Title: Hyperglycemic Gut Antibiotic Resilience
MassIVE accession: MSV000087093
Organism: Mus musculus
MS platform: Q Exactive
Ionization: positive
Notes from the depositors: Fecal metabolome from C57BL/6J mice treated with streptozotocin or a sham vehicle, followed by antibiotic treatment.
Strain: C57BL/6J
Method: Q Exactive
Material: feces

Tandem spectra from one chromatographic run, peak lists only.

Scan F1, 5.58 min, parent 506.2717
355.2577:100 373.2681:67 119.0839:13 105.0684:12 81.0687:11 95.0841:11 93.0686:11 159.1148:11 145.0993:11 213.1606:10 107.0840:10 133.0994:10 121.0998:7 147.1148:7

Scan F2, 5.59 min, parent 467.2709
98.9828:100 155.0083:80 85.0272:27 173.0186:21 229.0444:16 95.0840:15 123.0427:14 57.0329:14 81.0686:14 67.0534:12 83.0844:8 86.0952:8 109.0997:8 84.0797:7

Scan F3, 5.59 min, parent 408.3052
355.2578:100 373.2681:42 119.0840:12 105.0685:11 81.0687:11 159.1148:11 145.0991:10 95.0842:10 107.0841:10 213.1607:9 133.0994:8 93.0687:7 121.0996:7 131.0840:6

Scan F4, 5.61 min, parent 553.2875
85.0272:100 553.2859:89 60.0802:18 91.0530:12 79.0532:12 130.0840:11 84.0796:11 144.1003:10 67.0533:10 93.0685:10 81.0687:8 117.0680:7 131.0836:6 105.0684:6

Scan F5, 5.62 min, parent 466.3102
85.0272:100 466.3098:90 123.0424:57 60.0802:16 305.2068:13 407.2350:5 209.1255:5 144.0997:4 57.0329:4 163.0733:3

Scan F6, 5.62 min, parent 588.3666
355.2578:100 373.2682:73 119.0840:11 213.1606:10 107.0841:9 145.0997:9 105.0687:8 159.1150:8 79.0534:7 81.0688:6 245.1501:6 199.1456:6 147.1150:6 95.0844:6

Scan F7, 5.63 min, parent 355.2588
179.0314:100 355.2579:54 299.0872:21 95.0843:10 81.0689:9 93.0686:9 105.0686:8 107.0840:8 119.0839:8 159.1146:7 133.0996:7 197.0419:7 235.0935:5 145.0994:5

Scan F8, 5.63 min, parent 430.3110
85.0272:100 430.3100:69 60.0802:15 287.2177:8 81.0688:4 95.0842:4 144.1000:4 67.0534:3 83.0844:3

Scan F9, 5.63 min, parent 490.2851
86.0952:100 116.0690:22 234.1454:17 262.1400:16 70.0642:9 229.1515:7 69.0690:6 375.2224:3

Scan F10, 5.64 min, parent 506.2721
355.2580:100 373.2680:88 119.0840:16 81.0689:15 107.0841:14 145.0994:13 213.1605:13 159.1151:12 105.0684:12 133.0992:11 147.1148:10 93.0686:10 199.1454:9 95.0843:9

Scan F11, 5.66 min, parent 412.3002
341.2428:100 359.2531:41 107.0841:12 171.1141:12 81.0688:12 105.0684:12 119.0839:12 159.1147:12 147.1148:11 116.0691:11 70.0643:11 95.0843:10 323.2330:10 131.0839:10

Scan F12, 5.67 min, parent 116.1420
116.1418:100 74.0954:49 70.0642:14 72.0798:2

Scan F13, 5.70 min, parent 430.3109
85.0273:100 430.3103:83 60.0801:14 287.2177:10 81.0688:6 95.0841:6 69.0690:5 93.0686:4 121.0991:4 109.0997:4 67.0534:4 144.1000:4 57.0329:4 83.0843:4

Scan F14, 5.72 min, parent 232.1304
204.0993:100 232.1301:90 189.0763:11 176.1049:6 175.0967:5 158.0944:4 203.0909:4

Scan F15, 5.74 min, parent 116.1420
116.1419:100 74.0955:52 70.0643:13 72.0799:2

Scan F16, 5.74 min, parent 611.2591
478.2555:100 126.0203:86 514.2765:49 335.2322:49 460.2456:37 496.2652:25 208.0612:20 317.2223:16 235.1450:14 157.0991:13 199.1449:12 209.1297:12 531.3039:11 197.1301:10

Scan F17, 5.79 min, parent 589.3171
220.0939:100 91.0529:24 116.0692:22 86.0952:22 361.1711:20 174.0891:18 229.1516:14 102.0534:10 70.0643:8 176.1047:7 317.1810:7 474.2549:6 56.0490:6 74.0591:5

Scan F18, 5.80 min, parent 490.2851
86.0953:100 116.0691:24 234.1456:18 262.1398:14 70.0642:11 69.0690:9 229.1519:6

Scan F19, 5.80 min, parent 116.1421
116.1419:100 74.0954:49 70.0642:15 72.0798:2

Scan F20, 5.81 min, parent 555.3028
555.3022:100 85.0273:97 60.0802:14 91.0531:12 119.0841:11 130.0850:10 144.0998:10 105.0683:10 220.1414:9 84.0795:9 81.0688:9 116.0689:8 67.0534:8 133.0992:8

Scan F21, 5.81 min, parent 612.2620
126.0202:100 478.2552:72 479.2600:61 335.2336:41 514.2755:38 515.2796:32 336.2379:29 461.2512:28 460.2440:26 497.2663:19 462.2612:18 208.0612:18 480.2679:17 235.1456:16

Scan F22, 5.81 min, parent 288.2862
288.2856:100 106.0848:35 57.0694:27 88.0745:23 71.0846:14 70.0643:12 85.1000:7 228.2283:2

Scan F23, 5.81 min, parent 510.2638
220.1414:100 248.1358:74 116.0691:67 120.0792:59 152.0799:50 263.1355:40 153.0639:40 70.0642:28 69.0690:27 107.0589:24 338.2715:18 337.2702:16 67.0535:11 95.0844:10

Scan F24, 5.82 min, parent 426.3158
355.2583:100 373.2680:56 105.0685:22 81.0688:16 93.0687:16 116.0691:15 70.0644:13 133.0993:13 72.0798:13 131.0838:11 159.1146:11 107.0843:11 119.0840:11 79.0531:10

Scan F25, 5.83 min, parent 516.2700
123.0424:100 305.2067:45 323.2174:31 462.2612:27 126.0203:23 337.2479:12 147.0423:12 81.0689:8 69.0690:8 95.0843:7 93.0687:7 319.2382:6 109.0996:6 119.0843:6

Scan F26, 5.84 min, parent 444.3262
85.0273:100 444.3259:68 60.0802:14 301.2336:8 81.0686:7 95.0842:6 83.0843:4 69.0689:4 57.0330:3 67.0534:3

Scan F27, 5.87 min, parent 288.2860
288.2856:100 106.0849:29 57.0694:23 88.0745:18 71.0846:12 70.0642:11 85.1000:6 102.0899:1

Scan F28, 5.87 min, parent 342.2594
85.0272:100 342.2591:47 60.0802:11 283.1872:10 181.1562:4 69.0690:3 57.0329:3

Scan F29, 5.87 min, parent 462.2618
462.2587:100 126.0204:75 337.2481:49 209.1299:30 81.0689:29 227.1402:23 105.0686:22 157.0990:20 319.2373:19 159.1149:18 107.0841:18 145.0995:17 93.0686:16 79.0532:16

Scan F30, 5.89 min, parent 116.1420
116.1419:100 74.0954:53 70.0643:13 72.0799:2

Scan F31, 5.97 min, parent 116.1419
116.1419:100 74.0954:51 70.0643:15 72.0799:2

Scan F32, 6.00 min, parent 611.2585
478.2553:100 126.0204:96 514.2761:48 335.2328:44 460.2478:42 496.2677:32 208.0611:25 227.1399:21 531.3034:19 157.0993:18 235.1449:16 81.0687:12 317.2230:12 209.1294:12

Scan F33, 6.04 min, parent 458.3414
85.0272:100 458.3409:68 60.0801:12 315.2485:6 81.0687:6 95.0842:5 57.0330:4 83.0843:3 144.0999:3 121.0994:3 67.0534:3

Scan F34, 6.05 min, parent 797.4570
141.0163:100 423.3556:90 441.3660:80 95.0842:74 109.0997:53 85.0272:47 107.0840:44 121.0995:37 203.1766:35 95.0114:34 119.0839:34 81.0687:34 163.0578:30 133.0994:30

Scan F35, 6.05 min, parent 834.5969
355.2579:100 373.2678:82 426.3157:26 159.1145:10 199.1460:8 145.0995:8 121.0993:8 213.1604:7 391.2762:7 81.0688:7 105.0683:6 119.0837:6 133.0995:6 171.1151:6

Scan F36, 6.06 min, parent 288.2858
288.2855:100 106.0848:27 88.0745:23 57.0694:14 70.0642:14 71.0845:9 85.0999:5 270.2751:2 102.0900:1

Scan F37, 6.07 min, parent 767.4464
441.3658:100 423.3554:92 95.0842:83 141.0163:83 109.0997:66 107.0841:61 119.0840:47 81.0687:41 203.1766:40 133.0994:40 121.0993:36 135.1151:33 93.0686:32 105.0685:29

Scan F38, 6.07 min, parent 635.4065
141.0163:100 95.0842:80 423.3559:69 109.0997:50 107.0841:47 441.3663:43 121.0995:43 81.0688:43 133.0995:40 95.0114:39 119.0841:39 203.1765:37 135.1150:35 161.1302:31

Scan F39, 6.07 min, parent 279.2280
219.0539:100 201.0436:52 81.0688:18 279.2278:17 95.0842:15 173.0490:15 67.0534:13 109.0998:6 69.0690:6 93.0687:6 79.0531:5 261.2174:5 55.0538:4 121.0999:4

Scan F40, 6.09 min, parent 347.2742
279.2279:100 81.0688:84 95.0842:80 67.0534:63 109.0998:42 69.0690:27 261.2179:27 93.0686:25 123.1152:22 55.0538:21 79.0531:21 121.0995:21 107.0842:20 297.2377:18

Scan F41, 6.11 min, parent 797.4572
141.0163:100 423.3558:91 441.3664:91 95.0842:73 109.0997:59 85.0273:45 203.1768:39 107.0841:39 81.0688:37 119.0839:35 121.0995:34 95.0114:32 161.1303:31 135.1151:30

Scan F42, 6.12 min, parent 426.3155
355.2578:100 373.2682:55 107.0842:15 159.1147:14 145.0992:13 119.0840:13 105.0685:13 213.1599:12 81.0688:11 95.0843:10 133.0993:9 93.0687:8 147.1149:7 337.2476:7

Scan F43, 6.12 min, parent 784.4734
441.3657:100 423.3557:70 141.0161:54 95.0841:44 109.0998:36 107.0842:32 133.0990:27 203.1770:27 121.0995:26 81.0688:25 135.1152:25 599.3871:19 95.0114:18 177.1615:17

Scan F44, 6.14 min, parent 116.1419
116.1418:100 74.0954:49 70.0642:15 72.0799:2

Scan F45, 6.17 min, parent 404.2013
105.0686:100 121.0632:35 93.0686:18 69.0327:13 147.0635:5 83.0480:5 129.0529:5 85.0272:4 91.0530:4 111.0428:4 79.0532:4 387.1750:4 267.1192:3

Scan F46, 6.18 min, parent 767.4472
423.3560:100 441.3663:97 95.0842:84 141.0163:77 109.0998:60 107.0841:46 121.0996:46 203.1767:45 119.0841:37 81.0688:34 135.1149:34 133.0995:33 147.1148:31 93.0687:29

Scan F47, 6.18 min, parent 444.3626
85.0273:100 444.3635:26 60.0802:13 81.0688:4 287.2180:4 69.0691:3 57.0330:3

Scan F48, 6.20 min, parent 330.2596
330.2591:100 73.0275:87 284.2550:24 212.2351:13 57.0693:13 116.0690:9 87.0430:8 70.0643:7 88.0747:6 71.0844:5 95.0843:4 130.0847:4 67.0534:4 258.2390:4

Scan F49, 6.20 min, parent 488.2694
86.0953:100 116.0691:78 70.0642:33 69.0690:8 91.0529:3

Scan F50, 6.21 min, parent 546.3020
413.2991:100 395.2888:29 81.0688:13 95.0841:11 107.0841:10 109.0999:10 133.0995:9 119.0837:8 84.0797:8 157.0990:7 145.0996:7 93.0688:7 121.0994:7 229.1555:7

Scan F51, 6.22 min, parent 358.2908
85.0272:100 358.2895:41 60.0802:10 299.2178:6 71.0846:3

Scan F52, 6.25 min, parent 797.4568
141.0163:100 423.3556:88 441.3659:79 95.0842:67 109.0997:47 85.0272:46 107.0840:40 119.0839:36 203.1765:36 121.0995:33 81.0688:32 95.0115:30 133.0993:30 163.0577:29

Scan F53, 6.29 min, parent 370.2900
85.0272:100 370.2897:46 60.0801:11 311.2178:4 70.0642:4 69.0691:3

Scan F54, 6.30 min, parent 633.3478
633.3474:100 85.0272:94 91.0531:22 60.0801:17 84.0797:17 79.0531:15 67.0534:15 130.0844:14 81.0688:12 93.0688:12 144.0998:11 105.0686:9 131.0836:8 119.0837:8

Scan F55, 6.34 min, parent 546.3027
413.2990:100 466.3462:51 395.2887:38 145.0989:13 81.0687:11 107.0840:10 95.0842:9 97.0998:8 159.1146:8 119.0838:7 105.0683:7 109.0999:6 93.0686:6 269.1868:6

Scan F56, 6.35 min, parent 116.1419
116.1418:100 74.0954:50 70.0642:12 72.0796:2

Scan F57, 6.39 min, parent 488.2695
86.0952:100 116.0691:82 70.0642:35 69.0690:7 84.0796:4 91.0531:4

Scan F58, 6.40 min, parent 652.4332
141.0164:100 423.3564:80 441.3669:71 95.0842:70 107.0840:49 109.0998:46 95.0116:38 121.0994:37 203.1771:34 81.0687:34 135.1149:32 119.0840:29 133.0993:28 147.1150:25

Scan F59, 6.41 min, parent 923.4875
423.3558:100 127.0373:47 145.0476:46 141.0163:45 95.0844:42 109.0997:22 81.0687:21 85.0273:20 119.0838:20 95.0116:17 107.0841:17 145.0991:16 105.0685:16 101.0220:15

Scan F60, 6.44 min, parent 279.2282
219.0538:100 201.0436:55 81.0688:38 95.0842:38 67.0534:35 279.2275:30 109.0997:17 173.0492:14 93.0686:12 69.0690:10 79.0532:10 121.0995:10 55.0537:9 261.2173:8
